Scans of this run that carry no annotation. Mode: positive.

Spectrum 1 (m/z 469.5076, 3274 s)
#m/z	интенсивность
110.1079	8
136.9392	10
160.7998	9
217.1209	14
284.2575	8
306.2023	8
329.1713	100
338.0956	9
380.3831	9
397.2778	9
451.4707	19

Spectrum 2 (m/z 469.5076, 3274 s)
#m/z	интенсивность
217.1681	4
298.3162	5
301.2323	6
329.2397	23
369.4434	4
371.4319	6
380.4048	6
409.4538	8
411.2850	11
413.4334	15
423.4069	6
433.4727	5
434.4390	11
437.3971	6
439.5038	4
450.4573	7
451.4156	100
452.4814	98
453.4542	8
461.3344	4

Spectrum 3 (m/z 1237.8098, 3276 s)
#m/z	интенсивность
309.3638	16
457.3498	16
471.5239	17
517.1558	28
587.5295	15
604.4052	15
645.8768	24
659.3705	29
661.5944	17
756.7689	16
765.9637	16
768.5399	65
774.4495	37
829.5725	80
830.6720	38
875.4529	17
885.5229	16
886.7535	22
911.8914	16
930.3262	20
931.5533	26
940.7156	80
943.0215	23
955.2820	37
961.6958	15
995.5326	17
996.6808	100
1038.8123	20
1051.6792	33
1052.7709	26
1066.0419	21
1103.7329	16
1108.1243	26
1146.2161	16
1220.2041	14
1222.0499	37

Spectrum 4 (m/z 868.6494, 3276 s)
#m/z	интенсивность
121.1407	5
124.9986	5
137.0709	4
146.9812	6
184.0729	100
207.9976	6
233.0674	20
246.0885	42
259.2620	5
262.0833	42
307.2619	6
337.3101	5
344.3376	5
355.7602	4
472.4124	4
484.0424	4
685.5134	8

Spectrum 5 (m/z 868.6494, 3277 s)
#m/z	интенсивность
184.0170	13
233.1312	7
246.0948	13
255.1901	6
262.0912	47
337.3233	10
504.4854	6
605.6561	12
606.6235	6
611.7448	7
612.8088	8
613.6667	49
623.6292	9
627.6570	21
681.6793	7
682.6438	9
683.6799	100
684.6448	7
727.7812	12
732.5947	8
736.6941	5
747.6829	14
755.9132	6
756.8641	6
770.7161	8
808.5814	42
809.6520	42
810.7600	44
819.8945	12
825.6016	6
832.9237	9
836.1740	7
836.7800	19
840.7126	6
850.7573	53
851.7390	23

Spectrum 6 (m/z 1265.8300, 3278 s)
#m/z	интенсивность
309.3326	100
311.3065	5
335.1832	8
336.3595	6
442.6993	6
476.5408	5
504.5608	9
508.6114	8
552.3704	9
606.3326	8
613.6760	12
617.7083	9
652.4191	5
684.7771	7
805.8766	11
840.6245	16
867.8904	6
879.5649	8
936.0266	8
952.9623	11
958.9474	14
1008.8021	10
1033.8127	5
1034.4548	16
1138.1898	13
1206.3276	12
1207.5033	9
1230.3810	6
1234.1917	14
1241.1171	19
1248.0337	19

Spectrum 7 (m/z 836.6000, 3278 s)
#m/z	интенсивность
184.0731	100
185.0767	21
186.0774	7
227.2002	14
255.2313	17
283.2627	17
311.2940	14

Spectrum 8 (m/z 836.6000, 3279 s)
#m/z	интенсивность
184.0768	100
185.0703	26
186.0481	7
227.1942	35
255.2561	56
283.2711	58
283.8890	4
311.3345	66
651.6572	32
777.5979	5
818.8346	4

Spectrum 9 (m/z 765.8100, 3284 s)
#m/z	интенсивность
184.0377	100
264.2877	6
480.4933	5
526.3884	16
586.6802	13
604.7877	4
624.6218	10
625.6023	8

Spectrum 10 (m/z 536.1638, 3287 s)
#m/z	интенсивность
149.0448	56
167.0553	15
221.0843	11
223.0634	11
225.0427	5
239.0949	7
281.0509	64
299.0614	100
326.9653	6
341.0175	9
344.9763	24
359.0283	16
415.0364	41

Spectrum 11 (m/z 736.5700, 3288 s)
#m/z	интенсивность
184.0730	100
185.0767	25
186.0774	10

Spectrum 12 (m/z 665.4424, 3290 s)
#m/z	интенсивность
184.0701	12
281.3234	5
283.2599	4
309.3586	7
379.3892	4
523.4733	7
524.6933	10
535.4965	5
553.4066	12
572.2451	6
578.6644	6
589.6156	6
591.6031	7
607.6860	17
608.6281	25
609.5641	100
610.7125	5
618.9119	5
629.3126	11
630.7404	36
633.8311	11
646.8051	42
647.8049	73
648.7595	17

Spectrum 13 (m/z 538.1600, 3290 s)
#m/z	интенсивность
147.0653	4
149.0446	70
150.0431	9
151.0413	19
167.0551	19
169.0514	5
221.0840	13
223.0642	11
225.0583	7
239.0942	8
281.0505	53
282.0508	26
283.0476	61
299.0610	88
300.0617	39
301.0581	100
328.9619	4
341.0164	5
343.0150	10
344.9752	7
345.9755	7
346.9733	17
359.0279	7
360.0275	7
361.0252	20
415.0353	14
416.0359	16
417.0338	91
433.4153	9
505.1051	15
520.5021	6

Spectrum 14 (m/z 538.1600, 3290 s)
#m/z	интенсивность
281.0754	9
282.1039	5
283.0859	10
505.2064	37
521.0873	100

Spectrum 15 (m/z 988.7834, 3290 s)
#m/z	интенсивность
255.2313	4
382.4033	100
495.2646	26
551.3276	16

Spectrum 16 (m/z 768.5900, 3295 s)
#m/z	интенсивность
184.0512	100
185.0147	7
625.6361	5
626.7388	13
627.6271	95
628.4647	5
709.5394	21

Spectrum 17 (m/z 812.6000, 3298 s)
#m/z	интенсивность
184.0322	100
185.0090	28
186.0101	9
627.6232	13
753.5942	7

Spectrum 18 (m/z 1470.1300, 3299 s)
#m/z	интенсивность
734.7557	88
735.7144	100
736.6699	25
748.7191	12
749.7162	15
918.7715	6

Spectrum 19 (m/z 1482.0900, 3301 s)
#m/z	интенсивность
734.6927	91
735.6927	100
736.6647	30
746.0160	5
746.7104	78
747.6855	88
748.6915	40
749.6715	13
750.7736	7
760.6594	9
761.7091	20
762.6610	4
917.7531	5
918.9105	8
929.7494	6
930.8224	8
1422.2567	8
1423.3359	5

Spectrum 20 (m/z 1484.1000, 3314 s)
#m/z	интенсивность
721.6044	5
734.6718	15
735.6672	11
736.7939	6
747.7051	15
748.7054	12
760.6948	100
762.8589	6

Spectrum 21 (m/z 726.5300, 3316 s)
#m/z	интенсивность
361.3503	24
362.3518	33
364.3310	87
365.3415	100
366.3477	44
601.5841	4
667.5873	10
707.6683	36
708.6335	45

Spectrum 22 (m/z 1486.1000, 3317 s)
#m/z	интенсивность
364.4386	6
599.7988	5
613.6971	5
718.7256	45
719.5973	13
720.8398	10
723.7393	4
732.8218	15
736.2454	15
742.8761	5
748.6973	5
756.7372	5
760.7835	58
761.7844	100
762.7520	52
768.7754	51
769.7126	4
782.8180	13
794.8927	6
858.7371	12
1119.0416	6
1352.8694	5
1425.1108	10
1427.3876	5

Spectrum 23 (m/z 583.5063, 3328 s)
#m/z	интенсивность
269.2582	8
279.2452	43
285.2096	5
471.3386	8
491.5365	7
527.4196	100
528.3870	4
564.6849	6
565.6028	19

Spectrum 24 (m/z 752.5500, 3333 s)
#m/z	интенсивность
302.2188	4
361.3502	12
362.3750	16
363.3944	15
364.3795	77
365.3398	100
366.3272	60
369.4543	9
387.4137	21
388.3982	67
389.3347	38
390.3438	48
391.3952	71
392.3541	37
467.5346	5
611.6991	29
693.6350	26
709.6240	23
733.8226	5
734.6748	94

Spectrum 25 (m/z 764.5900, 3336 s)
#m/z	интенсивность
184.0730	100
185.0766	42
186.0773	44
187.0807	10

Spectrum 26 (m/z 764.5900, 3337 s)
#m/z	интенсивность
184.0239	100
185.0260	50
186.0662	48
187.0509	10
721.6989	4

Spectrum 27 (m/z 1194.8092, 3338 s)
#m/z	интенсивность
563.2861	26
564.2743	22
619.3831	23
620.3485	26
675.5395	37
676.5304	41
728.3170	7
729.3741	70
730.4078	80
731.5311	48
732.5118	71
784.8076	20
785.5115	76
786.3966	100
787.4193	15
788.5825	14
840.6051	17
841.6199	83
842.5037	81
843.3800	9
844.6736	12
897.3719	34
898.4917	50
899.7466	8
900.7523	16
953.8259	8
954.6990	16

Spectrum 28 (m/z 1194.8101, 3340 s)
#m/z	интенсивность
563.3099	25
619.3547	25
675.4462	50
728.1837	5
729.3450	83
731.5367	59
784.3394	15
785.3828	100
787.5702	10
839.6104	4
840.8490	28
841.5397	80
843.7068	13
896.9166	16
897.5663	35
899.7853	13
952.7831	5
953.6702	11

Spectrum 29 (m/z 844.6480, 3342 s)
#m/z	интенсивность
184.0649	28
207.0560	6
246.0103	11
247.1859	7
262.0508	8
405.4826	4
478.4652	5
504.4518	13
505.5884	10
506.5226	5
577.6263	5
578.6155	8
579.6665	4
587.5370	4
588.5156	13
589.6287	23
599.6144	10
603.8464	5
625.6988	7
631.6448	4
657.8427	16
658.9823	21
659.8020	100
661.6396	13
682.7878	10
703.6251	87
704.4598	8
723.6323	15
746.6909	5
768.6606	4
784.6173	26
785.5911	93
786.7238	35
808.8573	9
826.8157	48

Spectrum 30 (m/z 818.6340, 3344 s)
#m/z	интенсивность
184.0310	98
309.3722	37
480.4831	4
552.4497	10
632.8601	5
633.7072	30
647.5910	6
677.7628	93
758.7205	7
759.5997	24
760.7559	100
788.6158	5
801.8140	9

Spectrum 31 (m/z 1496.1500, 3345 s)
#m/z	интенсивность
734.7203	76
735.7141	86
736.6919	25
748.7394	12
749.7401	12
760.7472	71
761.7305	100
762.7276	29
774.7872	10
775.8186	16
917.7267	4
918.7610	6
943.7982	4
944.8160	7
1436.2516	8
1437.3820	5

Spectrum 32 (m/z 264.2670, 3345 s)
#m/z	интенсивность
82.0489	7
132.1425	100
133.1423	75
245.3058	6
246.2336	7
247.1690	12

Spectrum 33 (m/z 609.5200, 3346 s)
#m/z	интенсивность
221.0693	5
267.0519	4
269.1624	5
279.2566	30
281.1431	7
305.2861	15
352.4318	5
355.0983	100
371.1518	6
517.5563	5
553.3756	8
577.3367	4
590.7802	24
591.7054	35
592.5839	4

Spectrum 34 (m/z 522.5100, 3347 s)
#m/z	интенсивность
252.2680	8
253.2715	14
254.2751	6
264.2681	56
265.2715	100
266.2748	47
282.2787	15
283.2821	27
284.2850	12
504.5041	5
522.5132	6

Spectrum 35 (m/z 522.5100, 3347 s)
#m/z	интенсивность
257.2895	5
264.3130	45
265.2982	76
266.3288	36
282.3388	8
283.3251	12
284.2677	5
504.5988	100
505.3262	4

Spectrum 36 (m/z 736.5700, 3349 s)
#m/z	интенсивность
184.0730	100
185.0767	25
186.0774	11

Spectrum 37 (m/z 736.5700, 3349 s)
#m/z	интенсивность
184.0475	100
185.0292	34
186.0559	11

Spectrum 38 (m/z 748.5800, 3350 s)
#m/z	интенсивность
184.0264	100
184.8528	4
364.2465	62
385.2868	26
730.6201	12

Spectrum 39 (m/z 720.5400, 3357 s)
#m/z	интенсивность
184.0969	59
185.0757	8
577.6771	10
578.6619	30
579.6514	100

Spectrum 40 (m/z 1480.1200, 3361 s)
#m/z	интенсивность
385.3238	7
577.5706	24
693.7839	5
718.7262	49
719.7720	61
720.7133	44
730.5473	5
732.7797	13
734.8171	29
744.6990	5
745.8334	7
746.8983	21
748.8527	11
750.6350	4
760.7217	100
761.6992	96
762.7515	67
774.8209	12
775.9468	11
776.8105	6
786.7896	4
787.8423	8
884.6735	6
904.0714	4
944.7601	7
945.8622	9
955.0596	4
1297.4690	5
1420.3073	5
1421.3251	9
1462.5312	5

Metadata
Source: Homo sapiens
MS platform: LTQ Orbitrap Velos
Preparation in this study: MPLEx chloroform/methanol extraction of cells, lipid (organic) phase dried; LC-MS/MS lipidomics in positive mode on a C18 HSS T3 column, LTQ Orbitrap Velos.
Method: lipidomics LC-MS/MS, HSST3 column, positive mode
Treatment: icMERS-CoV infection
Time: 48 h
Material: primary lung fibroblasts
Dataset: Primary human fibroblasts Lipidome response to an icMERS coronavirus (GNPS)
